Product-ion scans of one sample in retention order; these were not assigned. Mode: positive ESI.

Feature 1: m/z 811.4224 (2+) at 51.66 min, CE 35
1222.500 , 8.2
1221.486 , 3.6
1166.582 , 6.8
1165.537 , 18.6
1164.530 , 8.6
1066.519 , 8.7
1065.634 , 4.8
995.487 , 3.2
794.366 , 4.7
793.596 , 9.2
788.442 , 24.1
737.488 , 33.5
736.750 , 100.0
727.733 , 2.6
723.572 , 3.3
722.835 , 14.3
680.998 , 16.5
680.250 , 49.4
667.117 , 4.1
666.243 , 12.4
456.296 , 2.8
308.223 , 2.9

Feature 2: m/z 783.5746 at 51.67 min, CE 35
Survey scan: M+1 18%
765.770 , 11.1
764.991 , 15.9
739.107 , 8.5
736.931 , 7.7
713.419 , 12.2
682.763 , 9.7
637.796 , 7.5
631.462 , 8.1
621.225 , 15.9
590.908 , 27.1
590.164 , 11.7
521.379 , 29.6
520.463 , 68.8
508.515 , 10.7
505.019 , 16.3
503.403 , 100.0
502.453 , 50.5
499.214 , 13.7
468.398 , 11.9
460.113 , 20.2
426.144 , 14.1
402.405 , 11.7

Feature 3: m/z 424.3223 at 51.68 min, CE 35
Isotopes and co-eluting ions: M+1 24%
406.373 , 100.0
378.284 , 27.0
354.270 , 6.4
340.176 , 10.3
326.293 , 11.1
322.198 , 2.8
312.248 , 17.6
298.298 , 7.7
294.279 , 4.3
282.349 , 6.6
268.182 , 10.4
266.334 , 2.8
254.267 , 8.8
242.304 , 2.1
240.257 , 8.5
226.265 , 5.8
184.172 , 10.5
170.108 , 2.2
158.166 , 5.7
156.077 , 15.0
144.169 , 50.9
143.131 , 3.8

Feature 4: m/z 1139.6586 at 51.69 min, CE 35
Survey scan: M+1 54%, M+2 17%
1121.540 , 39.0
1111.509 , 3.0
1082.524 , 3.3
1081.558 , 100.0
1053.459 , 3.3
1010.531 , 4.2

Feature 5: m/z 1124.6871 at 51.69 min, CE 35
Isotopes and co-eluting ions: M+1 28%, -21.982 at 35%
1106.610 , 24.5
1105.877 , 3.9
1096.574 , 3.9
1067.545 , 4.3
1066.630 , 100.0
1065.837 , 18.2
1038.609 , 3.6
995.576 , 6.0
994.580 , 2.1

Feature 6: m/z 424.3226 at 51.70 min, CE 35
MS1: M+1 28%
406.352 , 100.0
378.390 , 22.9
354.321 , 7.2
340.223 , 10.6
326.211 , 7.7
312.260 , 18.8
308.379 , 2.8
298.223 , 7.3
294.141 , 4.3
268.223 , 9.0
266.201 , 2.2
254.257 , 5.3
240.297 , 6.1
226.266 , 4.8
198.149 , 2.2
184.114 , 8.2
158.208 , 3.9
156.091 , 17.9
144.130 , 46.7

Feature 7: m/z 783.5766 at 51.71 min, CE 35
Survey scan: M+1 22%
765.541 , 59.4
763.787 , 22.5
724.446 , 9.9
723.140 , 11.3
642.741 , 14.5
600.497 , 55.0
599.830 , 11.4
598.374 , 15.5
590.803 , 14.4
559.021 , 22.0
524.527 , 19.4
521.137 , 14.8
520.346 , 32.8
506.446 , 11.0
505.117 , 12.3
503.364 , 96.4
502.252 , 100.0
499.324 , 23.3
468.502 , 21.6
453.082 , 10.6
319.334 , 13.4
313.267 , 15.3

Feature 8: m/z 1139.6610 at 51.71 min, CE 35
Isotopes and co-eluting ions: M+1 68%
1121.591 , 38.3
1111.539 , 2.7
1082.713 , 3.5
1081.507 , 100.0
1053.539 , 2.7
1010.476 , 4.6

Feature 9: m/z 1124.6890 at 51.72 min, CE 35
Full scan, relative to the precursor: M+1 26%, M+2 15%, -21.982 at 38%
1106.604 , 27.3
1105.670 , 10.5
1096.633 , 3.6
1067.626 , 3.4
1066.609 , 100.0
1065.744 , 58.0
1038.616 , 3.9
995.545 , 7.3
994.557 , 4.5

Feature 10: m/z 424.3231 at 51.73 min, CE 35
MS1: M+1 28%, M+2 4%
406.314 , 100.0
378.358 , 26.5
354.258 , 9.4
340.254 , 11.5
326.328 , 10.6
322.219 , 3.0
312.196 , 16.5
298.261 , 9.1
294.339 , 3.2
282.313 , 4.1
280.248 , 2.7
268.179 , 9.8
254.233 , 7.0
240.188 , 8.2
226.182 , 6.4
198.187 , 2.1
184.079 , 7.7
182.178 , 2.8
158.054 , 3.0
156.086 , 16.1
144.095 , 50.1
143.113 , 2.8

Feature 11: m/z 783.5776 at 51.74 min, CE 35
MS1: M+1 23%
764.863 , 25.4
763.462 , 6.5
752.117 , 17.9
731.199 , 7.1
643.658 , 4.6
642.659 , 7.1
631.422 , 12.7
630.523 , 3.0
624.139 , 14.6
621.154 , 7.0
600.812 , 5.1
600.142 , 10.8
591.453 , 10.5
521.444 , 33.2
520.529 , 47.7
503.508 , 17.8
502.498 , 100.0
468.298 , 37.5
443.293 , 17.9
418.031 , 13.1
373.303 , 11.0
367.390 , 9.4

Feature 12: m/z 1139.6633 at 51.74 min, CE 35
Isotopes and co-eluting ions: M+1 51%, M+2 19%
1121.574 , 39.5
1111.562 , 3.0
1082.564 , 5.1
1081.532 , 100.0
1053.508 , 2.3
1010.431 , 3.9

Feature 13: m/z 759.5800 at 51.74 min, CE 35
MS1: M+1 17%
713.494 , 9.1
618.433 , 31.5
597.710 , 10.0
587.557 , 11.2
574.224 , 26.3
521.904 , 11.0
503.327 , 22.9
502.268 , 63.3
496.474 , 20.0
478.321 , 14.9
467.527 , 11.7
451.424 , 14.1
429.744 , 22.7
416.028 , 23.8
377.860 , 16.6
341.921 , 12.4
341.069 , 21.2
323.142 , 9.2
282.085 , 35.2
281.082 , 100.0
246.211 , 18.0
222.981 , 10.3

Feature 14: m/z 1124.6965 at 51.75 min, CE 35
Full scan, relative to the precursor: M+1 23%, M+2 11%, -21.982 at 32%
1106.520 , 30.1
1096.595 , 4.1
1067.537 , 3.3
1066.601 , 100.0
1065.688 , 21.5
1038.659 , 3.9
995.617 , 7.3
899.578 , 2.0

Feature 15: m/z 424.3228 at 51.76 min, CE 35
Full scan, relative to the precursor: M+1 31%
406.354 , 100.0
378.321 , 28.8
354.306 , 5.7
340.388 , 8.6
326.303 , 10.0
322.185 , 2.7
312.199 , 16.9
298.234 , 8.9
294.347 , 3.3
280.326 , 2.5
268.241 , 10.7
266.245 , 2.3
240.123 , 9.6
226.255 , 6.6
212.215 , 2.3
196.246 , 2.1
184.111 , 8.9
170.056 , 2.2
158.143 , 3.4
156.147 , 13.9
144.097 , 53.6
143.154 , 4.1

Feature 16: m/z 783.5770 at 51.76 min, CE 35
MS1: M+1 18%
765.462 , 68.4
764.454 , 18.0
749.223 , 6.7
730.958 , 13.3
713.417 , 7.6
712.699 , 16.1
624.649 , 13.6
591.391 , 9.8
590.273 , 17.3
570.453 , 24.3
560.665 , 6.4
558.893 , 62.5
524.532 , 31.3
521.346 , 26.6
520.391 , 100.0
506.450 , 18.6
504.483 , 8.9
503.293 , 41.6
502.286 , 97.3
499.535 , 33.5
468.963 , 6.2
337.405 , 9.5

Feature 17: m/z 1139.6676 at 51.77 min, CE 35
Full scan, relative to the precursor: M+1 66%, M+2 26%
1122.690 , 2.2
1121.575 , 39.2
1111.557 , 2.8
1082.554 , 3.7
1081.560 , 100.0
1053.550 , 2.7
1010.641 , 3.3

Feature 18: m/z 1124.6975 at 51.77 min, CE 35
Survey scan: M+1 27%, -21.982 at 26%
1106.542 , 28.6
1096.649 , 2.9
1067.646 , 4.8
1066.587 , 100.0
1065.705 , 21.1
1038.634 , 4.2
995.696 , 6.9
994.831 , 2.5
864.564 , 2.7

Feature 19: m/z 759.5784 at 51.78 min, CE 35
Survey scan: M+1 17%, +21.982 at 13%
713.245 , 15.4
709.217 , 14.0
637.222 , 15.4
617.107 , 16.2
576.452 , 11.8
575.471 , 19.3
520.234 , 17.0
503.913 , 78.8
502.367 , 34.2
497.389 , 23.4
496.146 , 46.4
478.483 , 74.8
455.269 , 13.4
430.071 , 60.2
429.169 , 54.9
341.182 , 21.6
327.147 , 25.3
326.138 , 17.3
325.052 , 48.5
295.320 , 13.5
282.162 , 30.4
281.108 , 100.0

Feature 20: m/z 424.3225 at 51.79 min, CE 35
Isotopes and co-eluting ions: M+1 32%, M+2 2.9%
406.368 , 100.0
378.353 , 24.8
354.349 , 4.7
340.357 , 9.6
326.242 , 9.4
312.284 , 14.0
298.206 , 8.5
294.128 , 2.1
282.272 , 3.5
268.323 , 7.2
266.276 , 2.2
254.190 , 6.2
240.143 , 7.8
226.213 , 5.7
184.118 , 8.2
158.163 , 4.6
156.179 , 15.2
144.093 , 44.5

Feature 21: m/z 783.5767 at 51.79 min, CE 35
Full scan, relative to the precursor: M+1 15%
764.837 , 8.4
631.208 , 6.4
606.580 , 18.9
603.723 , 8.4
574.358 , 7.1
558.697 , 15.7
553.729 , 23.8
546.700 , 15.1
523.567 , 8.9
521.428 , 51.6
520.336 , 27.8
508.358 , 8.3
507.609 , 7.5
503.364 , 31.3
502.456 , 100.0
468.303 , 10.6
455.511 , 12.1
453.397 , 10.9
415.434 , 10.6
367.349 , 11.8
334.214 , 5.6
319.342 , 15.5

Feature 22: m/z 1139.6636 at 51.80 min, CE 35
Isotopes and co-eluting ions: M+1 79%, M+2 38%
1121.543 , 38.8
1111.524 , 2.8
1082.537 , 4.2
1081.555 , 100.0
1053.481 , 2.8
1010.482 , 4.1

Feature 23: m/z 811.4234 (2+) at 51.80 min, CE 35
1223.480 , 3.0
1222.566 , 7.3
1221.760 , 5.8
1166.570 , 6.5
1165.529 , 23.0
1164.469 , 8.4
1067.468 , 2.5
1066.424 , 7.3
1065.418 , 4.1
995.453 , 3.2
793.690 , 12.3
789.105 , 6.3
788.390 , 17.0
737.489 , 32.0
736.739 , 100.0
728.110 , 7.0
723.496 , 5.9
722.758 , 10.1
680.383 , 62.5
667.050 , 4.4
666.315 , 13.6
308.204 , 2.8

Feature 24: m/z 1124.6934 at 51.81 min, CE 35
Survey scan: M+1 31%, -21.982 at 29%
1106.567 , 28.8
1096.536 , 4.4
1067.580 , 6.6
1066.591 , 100.0
1065.747 , 17.3
1038.715 , 4.3
995.590 , 6.5
864.546 , 2.4

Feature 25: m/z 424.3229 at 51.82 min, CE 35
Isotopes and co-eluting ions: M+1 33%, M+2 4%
406.299 , 100.0
378.363 , 27.4
354.377 , 3.8
340.357 , 10.6
326.317 , 10.8
312.290 , 16.6
308.350 , 2.3
298.306 , 7.9
294.327 , 2.7
282.331 , 4.1
268.334 , 6.4
254.307 , 7.2
240.266 , 8.7
184.052 , 8.6
182.142 , 2.2
156.156 , 15.8
144.109 , 47.2

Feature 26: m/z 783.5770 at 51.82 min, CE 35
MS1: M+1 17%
765.432 , 46.3
764.577 , 51.4
749.611 , 20.9
740.112 , 10.8
723.399 , 26.4
713.752 , 41.0
685.817 , 17.3
627.398 , 25.9
624.633 , 27.7
621.524 , 30.5
600.449 , 10.1
566.900 , 9.5
562.539 , 8.3
531.145 , 22.6
521.408 , 33.4
520.293 , 100.0
503.345 , 54.8
502.410 , 79.5
482.203 , 14.4
468.367 , 14.4
453.154 , 21.5
370.392 , 12.2

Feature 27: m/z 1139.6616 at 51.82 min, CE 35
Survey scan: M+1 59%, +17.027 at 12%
1122.472 , 2.2
1121.543 , 35.2
1111.517 , 2.8
1082.574 , 3.3
1081.577 , 100.0
1053.649 , 2.6
1010.495 , 4.9

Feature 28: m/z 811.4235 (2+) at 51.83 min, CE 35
1222.521 , 5.5
1221.713 , 3.4
1166.590 , 3.9
1165.519 , 15.0
1164.483 , 6.0
1066.454 , 5.5
1065.484 , 2.5
995.475 , 3.3
802.030 , 3.5
793.963 , 7.2
793.222 , 3.1
788.904 , 5.3
788.280 , 11.2
737.910 , 3.5
736.930 , 100.0
728.025 , 4.9
723.479 , 3.2
722.779 , 9.7
680.972 , 11.5
680.253 , 33.5
666.510 , 10.4
665.799 , 2.7

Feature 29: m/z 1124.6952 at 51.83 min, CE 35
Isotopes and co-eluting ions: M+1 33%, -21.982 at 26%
1106.553 , 22.1
1096.621 , 2.6
1067.584 , 3.2
1066.521 , 100.0
1038.662 , 2.6
995.547 , 7.1

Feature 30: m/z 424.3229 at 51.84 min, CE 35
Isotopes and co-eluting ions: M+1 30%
406.356 , 100.0
378.378 , 24.7
368.321 , 2.1
354.391 , 6.6
340.391 , 9.9
326.321 , 9.4
312.185 , 18.2
308.363 , 2.5
298.259 , 12.3
282.229 , 3.2
280.188 , 3.3
268.283 , 11.4
254.136 , 7.1
240.166 , 9.1
228.251 , 2.5
226.255 , 5.6
198.222 , 2.7
184.145 , 10.2
182.210 , 2.5
156.109 , 14.7
144.119 , 52.6
143.167 , 4.9

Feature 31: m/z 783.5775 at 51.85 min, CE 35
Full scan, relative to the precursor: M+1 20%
757.413 , 10.6
747.102 , 18.0
724.109 , 23.1
713.908 , 10.4
701.510 , 9.6
636.343 , 13.6
600.318 , 18.9
599.303 , 28.6
590.451 , 8.9
558.850 , 36.2
521.304 , 36.2
520.210 , 85.8
516.296 , 9.9
503.566 , 29.9
502.355 , 100.0
499.686 , 9.1
471.226 , 23.4
468.471 , 14.5
467.558 , 23.0
447.118 , 11.0
320.311 , 7.3
276.902 , 9.0

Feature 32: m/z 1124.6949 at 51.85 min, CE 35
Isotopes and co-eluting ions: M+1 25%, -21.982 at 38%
1106.640 , 23.3
1105.948 , 5.2
1096.536 , 4.0
1067.575 , 3.7
1066.634 , 100.0
1065.846 , 20.0
1038.500 , 3.4
995.636 , 6.9

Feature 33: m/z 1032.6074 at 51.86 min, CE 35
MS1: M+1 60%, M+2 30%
1003.611 , 19.9
930.409 , 13.5
850.725 , 59.4
819.923 , 43.3
808.501 , 40.8
752.372 , 16.9
725.920 , 36.2
621.447 , 48.6
556.314 , 18.2
514.090 , 33.9
497.305 , 100.0

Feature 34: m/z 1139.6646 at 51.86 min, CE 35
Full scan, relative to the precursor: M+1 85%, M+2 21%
1121.566 , 37.4
1111.507 , 2.1
1082.512 , 3.9
1081.541 , 100.0
1053.485 , 3.4
1010.501 , 3.2

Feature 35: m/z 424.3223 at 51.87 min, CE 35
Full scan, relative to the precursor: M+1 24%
406.372 , 100.0
378.415 , 24.0
354.300 , 7.3
340.380 , 11.1
326.287 , 9.5
322.340 , 2.4
312.244 , 15.9
308.131 , 2.4
298.302 , 7.7
294.203 , 3.4
284.263 , 3.0
282.326 , 3.7
268.323 , 8.9
240.260 , 7.8
226.139 , 5.3
184.181 , 7.7
170.044 , 2.4
156.095 , 12.7
144.093 , 57.9
143.176 , 4.9

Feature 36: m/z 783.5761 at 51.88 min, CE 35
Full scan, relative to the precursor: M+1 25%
766.573 , 23.2
765.284 , 12.1
764.189 , 9.0
748.614 , 10.8
742.563 , 16.7
730.996 , 11.9
643.243 , 8.5
635.406 , 29.0
625.377 , 9.8
607.252 , 8.6
584.202 , 6.2
574.188 , 5.8
521.620 , 33.0
520.159 , 50.1
503.514 , 82.4
502.431 , 100.0
494.422 , 9.3
486.971 , 9.3
443.113 , 5.3
431.217 , 5.0
313.319 , 5.0
298.083 , 5.2

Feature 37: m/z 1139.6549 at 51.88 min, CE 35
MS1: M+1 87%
1121.612 , 38.9
1111.647 , 3.4
1082.630 , 3.2
1081.477 , 100.0
1053.620 , 3.4
1010.496 , 4.0

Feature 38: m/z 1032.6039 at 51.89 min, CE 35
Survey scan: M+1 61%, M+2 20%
1014.874 , 41.8
1014.212 , 62.1
1004.713 , 40.3
1003.873 , 21.4
975.511 , 18.6
918.921 , 50.6
858.442 , 15.7
827.280 , 23.0
772.581 , 71.3
748.505 , 25.9
684.710 , 74.6
522.371 , 50.0
497.242 , 100.0
496.573 , 25.6

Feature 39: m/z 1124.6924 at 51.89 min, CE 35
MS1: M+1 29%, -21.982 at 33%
1106.621 , 25.7
1105.748 , 4.2
1096.615 , 3.4
1067.512 , 4.7
1066.639 , 100.0
1065.796 , 23.2
1038.652 , 3.6
995.581 , 6.9
994.846 , 2.7
864.429 , 2.2

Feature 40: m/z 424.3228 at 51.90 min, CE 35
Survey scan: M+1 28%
406.326 , 100.0
378.293 , 27.4
354.299 , 6.6
340.235 , 10.1
326.229 , 9.3
314.365 , 2.1
312.229 , 16.5
308.278 , 2.8
298.175 , 7.5
294.252 , 4.2
282.255 , 4.7
280.218 , 2.5
268.255 , 8.3
240.166 , 8.8
228.238 , 2.4
226.216 , 7.8
198.148 , 3.2
184.203 , 9.1
158.155 , 4.4
156.044 , 13.4
144.060 , 50.7
130.043 , 2.2

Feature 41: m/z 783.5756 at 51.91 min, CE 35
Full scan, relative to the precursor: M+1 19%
739.497 , 15.0
731.386 , 9.5
689.996 , 20.7
671.333 , 13.8
643.036 , 4.3
642.371 , 6.6
624.265 , 5.5
619.092 , 15.7
607.654 , 10.7
606.650 , 7.3
600.311 , 4.3
525.370 , 5.1
522.315 , 9.1
521.413 , 47.8
520.345 , 39.6
503.366 , 100.0
502.551 , 23.8
499.301 , 53.3
385.237 , 9.2
337.285 , 12.3
332.998 , 10.2

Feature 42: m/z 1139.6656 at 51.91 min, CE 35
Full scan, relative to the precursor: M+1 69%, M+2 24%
1121.608 , 38.5
1111.585 , 2.3
1082.539 , 3.0
1081.513 , 100.0
1053.618 , 2.8
1010.542 , 4.5

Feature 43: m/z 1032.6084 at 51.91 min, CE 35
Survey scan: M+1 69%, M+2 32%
1015.523 , 34.3
792.095 , 41.4
724.773 , 29.7
691.520 , 48.5
661.654 , 69.3
609.314 , 67.2
608.013 , 100.0
536.678 , 75.8
496.356 , 76.9
481.174 , 33.2
463.234 , 87.4
429.274 , 78.7

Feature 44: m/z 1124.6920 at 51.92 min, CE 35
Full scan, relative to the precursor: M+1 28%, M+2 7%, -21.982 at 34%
1106.618 , 28.1
1105.719 , 6.0
1096.766 , 3.5
1067.542 , 3.7
1066.633 , 100.0
1065.788 , 34.6
1038.639 , 4.2
995.684 , 7.4
864.433 , 2.2

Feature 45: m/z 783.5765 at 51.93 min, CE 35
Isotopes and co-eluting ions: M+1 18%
765.949 , 18.3
764.847 , 16.1
701.328 , 6.4
698.568 , 7.2
642.862 , 7.6
617.647 , 11.0
602.163 , 7.3
600.704 , 4.8
587.624 , 3.1
583.474 , 8.6
554.486 , 23.8
521.596 , 28.4
520.197 , 41.6
519.206 , 13.3
506.405 , 10.8
505.432 , 11.0
503.349 , 100.0
502.412 , 36.5
501.469 , 2.6
430.364 , 4.7
413.263 , 2.8
388.324 , 7.8

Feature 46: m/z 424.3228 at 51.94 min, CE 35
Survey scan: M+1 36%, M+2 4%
407.123 , 2.4
406.363 , 100.0
378.296 , 29.2
354.247 , 6.4
340.279 , 9.2
336.395 , 2.6
326.335 , 9.6
322.304 , 2.4
312.198 , 21.4
308.223 , 2.0
298.272 , 7.4
294.321 , 3.2
268.252 , 8.0
254.268 , 9.2
240.216 , 8.9
226.128 , 8.9
198.144 , 3.1
182.183 , 4.2
158.154 , 3.4
156.099 , 14.8
144.070 , 62.0
143.141 , 2.8

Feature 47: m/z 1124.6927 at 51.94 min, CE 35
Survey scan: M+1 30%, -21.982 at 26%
1106.604 , 23.7
1105.650 , 13.5
1096.602 , 3.7
1095.499 , 2.2
1067.537 , 2.7
1066.614 , 100.0
1065.653 , 62.0
1038.627 , 3.9
1037.607 , 2.1
995.623 , 6.5
994.552 , 4.6
864.485 , 2.3

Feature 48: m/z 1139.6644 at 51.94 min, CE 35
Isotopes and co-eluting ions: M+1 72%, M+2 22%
1121.547 , 39.1
1111.526 , 2.7
1082.644 , 3.6
1081.553 , 100.0
1053.578 , 2.8
1010.498 , 3.5

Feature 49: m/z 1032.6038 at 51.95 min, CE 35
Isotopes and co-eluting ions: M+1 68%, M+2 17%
1014.759 , 100.0
1014.050 , 40.3
997.539 , 13.5
996.276 , 50.0
957.560 , 18.8
906.511 , 14.6
896.599 , 45.8
776.421 , 45.5
758.711 , 9.6
752.270 , 17.1
735.399 , 25.0
728.499 , 18.0
683.203 , 29.2
676.568 , 26.9
651.573 , 11.5
618.603 , 19.6
524.877 , 11.3
421.682 , 21.9

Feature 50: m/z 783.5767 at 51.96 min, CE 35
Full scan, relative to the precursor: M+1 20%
739.531 , 12.7
731.042 , 14.3
723.308 , 10.2
685.913 , 8.6
642.388 , 13.5
600.354 , 11.1
599.512 , 5.7
590.677 , 6.1
533.238 , 14.7
527.474 , 22.7
521.270 , 23.3
520.569 , 44.4
519.871 , 19.0
505.300 , 37.5
503.379 , 99.6
502.373 , 100.0
443.452 , 12.2
435.096 , 7.0
418.875 , 10.1
376.202 , 9.0
355.170 , 16.6
333.359 , 5.3

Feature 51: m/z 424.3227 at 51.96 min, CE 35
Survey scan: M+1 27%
406.370 , 100.0
378.323 , 21.1
354.277 , 4.6
340.348 , 8.8
326.351 , 8.0
322.246 , 4.2
312.335 , 16.4
298.154 , 6.1
294.324 , 2.7
282.318 , 4.3
280.156 , 2.8
268.278 , 9.1
242.233 , 2.4
240.152 , 8.1
226.266 , 6.8
184.238 , 8.5
144.106 , 53.4
143.141 , 3.4

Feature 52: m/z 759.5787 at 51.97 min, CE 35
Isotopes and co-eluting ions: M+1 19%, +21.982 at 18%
741.268 , 15.4
739.288 , 8.5
724.977 , 7.4
662.203 , 7.6
618.338 , 10.8
575.598 , 16.5
523.416 , 7.9
503.505 , 43.2
502.478 , 24.7
497.441 , 18.3
496.497 , 43.7
479.447 , 26.4
478.279 , 25.0
429.125 , 28.4
342.204 , 9.9
340.929 , 11.5
327.236 , 6.6
298.929 , 9.2
282.193 , 31.8
281.112 , 100.0
264.953 , 12.3
248.802 , 12.4

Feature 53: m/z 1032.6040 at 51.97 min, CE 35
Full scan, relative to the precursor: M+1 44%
1014.731 , 100.0
921.227 , 26.0
886.345 , 7.3
857.562 , 13.6
822.481 , 21.0
820.246 , 15.8
782.436 , 20.9
776.798 , 21.4
754.249 , 8.3
752.506 , 27.9
707.836 , 47.8
641.344 , 17.8
623.245 , 17.9
498.403 , 68.4
496.703 , 24.9
418.982 , 10.4

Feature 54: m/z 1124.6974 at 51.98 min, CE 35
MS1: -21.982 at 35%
1106.522 , 28.1
1096.563 , 5.3
1067.564 , 5.4
1066.624 , 100.0
1065.857 , 19.3
1062.605 , 2.2
1038.636 , 4.2
995.583 , 6.9
864.490 , 2.4

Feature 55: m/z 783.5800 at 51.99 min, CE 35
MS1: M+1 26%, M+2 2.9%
750.891 , 48.0
731.050 , 11.6
724.280 , 36.6
696.962 , 13.6
639.761 , 10.2
600.328 , 7.7
558.758 , 100.0
556.355 , 8.4
549.124 , 49.5
521.227 , 39.7
519.482 , 6.4
503.605 , 82.6
502.571 , 27.7
501.969 , 38.6

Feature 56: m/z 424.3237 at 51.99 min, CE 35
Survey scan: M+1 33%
406.356 , 100.0
354.319 , 6.5
340.310 , 10.3
326.339 , 9.1
312.226 , 18.6
298.204 , 7.8
294.196 , 4.9
282.263 , 4.6
268.329 , 7.1
254.182 , 7.8
240.163 , 8.4
198.169 , 2.0
184.101 , 9.4
158.175 , 3.4
144.143 , 49.4

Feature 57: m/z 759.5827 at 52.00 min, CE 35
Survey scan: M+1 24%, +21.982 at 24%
751.386 , 7.0
741.533 , 12.8
618.409 , 21.7
597.140 , 8.2
591.688 , 6.4
585.186 , 12.2
559.202 , 9.6
529.524 , 8.4
519.938 , 6.6
502.463 , 62.2
497.420 , 13.4
496.280 , 17.9
479.347 , 34.8
478.204 , 23.6
455.236 , 7.3
429.113 , 8.4
340.971 , 7.6
282.172 , 12.0
281.135 , 100.0
265.187 , 18.7
237.228 , 14.2
221.126 , 6.5

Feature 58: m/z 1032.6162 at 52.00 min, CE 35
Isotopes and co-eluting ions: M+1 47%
1014.987 , 22.0
1004.508 , 20.2
991.952 , 26.9
972.557 , 44.2
953.300 , 100.0
933.438 , 26.9
931.701 , 25.1
928.832 , 40.5
921.331 , 34.6
870.322 , 15.7
804.354 , 22.4
779.139 , 14.8
704.846 , 61.3
696.206 , 24.1
681.510 , 20.2
649.360 , 61.7
618.543 , 30.4
609.152 , 17.3
497.271 , 76.6
496.363 , 57.1
434.393 , 36.1
291.326 , 13.5

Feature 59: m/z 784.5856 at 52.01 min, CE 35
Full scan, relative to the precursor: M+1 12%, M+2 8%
767.007 , 35.1
762.402 , 28.9
738.843 , 13.2
701.893 , 14.2
694.764 , 42.2
686.352 , 22.5
656.741 , 18.0
643.322 , 100.0
601.612 , 26.4
573.318 , 30.1
522.416 , 25.0
521.541 , 20.9
520.228 , 32.6
519.383 , 27.2
506.257 , 43.5
505.321 , 40.9
504.460 , 95.6
503.483 , 50.2
500.274 , 22.3
499.608 , 42.5
387.257 , 47.9
319.244 , 13.5

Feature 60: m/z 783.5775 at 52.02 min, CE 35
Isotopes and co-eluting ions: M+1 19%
731.412 , 9.0
724.107 , 19.9
723.446 , 22.7
722.124 , 11.5
708.355 , 19.6
707.249 , 23.9
609.142 , 8.0
600.495 , 14.5
559.191 , 22.6
554.829 , 29.6
553.266 , 63.5
552.286 , 18.9
521.438 , 60.7
520.269 , 51.7
505.994 , 30.9
505.310 , 71.3
503.410 , 43.7
502.427 , 100.0
480.512 , 10.8
440.504 , 20.2
433.802 , 13.7
312.232 , 11.7

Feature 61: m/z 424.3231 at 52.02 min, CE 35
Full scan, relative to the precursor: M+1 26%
406.311 , 100.0
388.387 , 2.5
378.391 , 23.0
368.367 , 2.2
354.252 , 5.4
340.310 , 7.5
326.186 , 9.6
322.357 , 3.0
312.301 , 15.1
298.284 , 6.5
294.198 , 4.4
282.274 , 4.0
254.152 , 5.5
240.242 , 7.0
228.065 , 2.4
226.243 , 5.9
184.146 , 8.8
182.150 , 2.2
170.126 , 2.4
158.172 , 3.1
156.200 , 12.7
144.048 , 44.5

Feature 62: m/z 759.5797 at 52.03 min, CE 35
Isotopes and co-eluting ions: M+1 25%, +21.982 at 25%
742.483 , 11.0
713.581 , 14.3
701.371 , 14.6
671.316 , 22.5
618.677 , 16.3
576.588 , 20.0
574.457 , 15.2
504.057 , 42.8
503.442 , 62.7
502.671 , 52.0
497.212 , 41.5
496.340 , 49.0
429.960 , 47.3
429.081 , 12.9
425.212 , 20.7
401.147 , 11.7
341.108 , 23.6
299.042 , 42.9
282.128 , 38.3
281.089 , 100.0
253.136 , 31.3
249.203 , 26.0

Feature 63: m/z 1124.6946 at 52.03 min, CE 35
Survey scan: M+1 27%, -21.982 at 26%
1106.533 , 29.5
1096.524 , 3.8
1067.650 , 3.8
1066.643 , 100.0
1065.943 , 18.7
1062.578 , 2.4
1038.550 , 4.7
995.596 , 8.7
864.494 , 2.8

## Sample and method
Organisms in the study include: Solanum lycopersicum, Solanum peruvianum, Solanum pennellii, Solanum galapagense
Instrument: LTQ-FT (Thermo Fisher Scientific)
Sample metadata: cultivar: LA1777; tissue: fruit; organism: Solanum habrochaites
Title: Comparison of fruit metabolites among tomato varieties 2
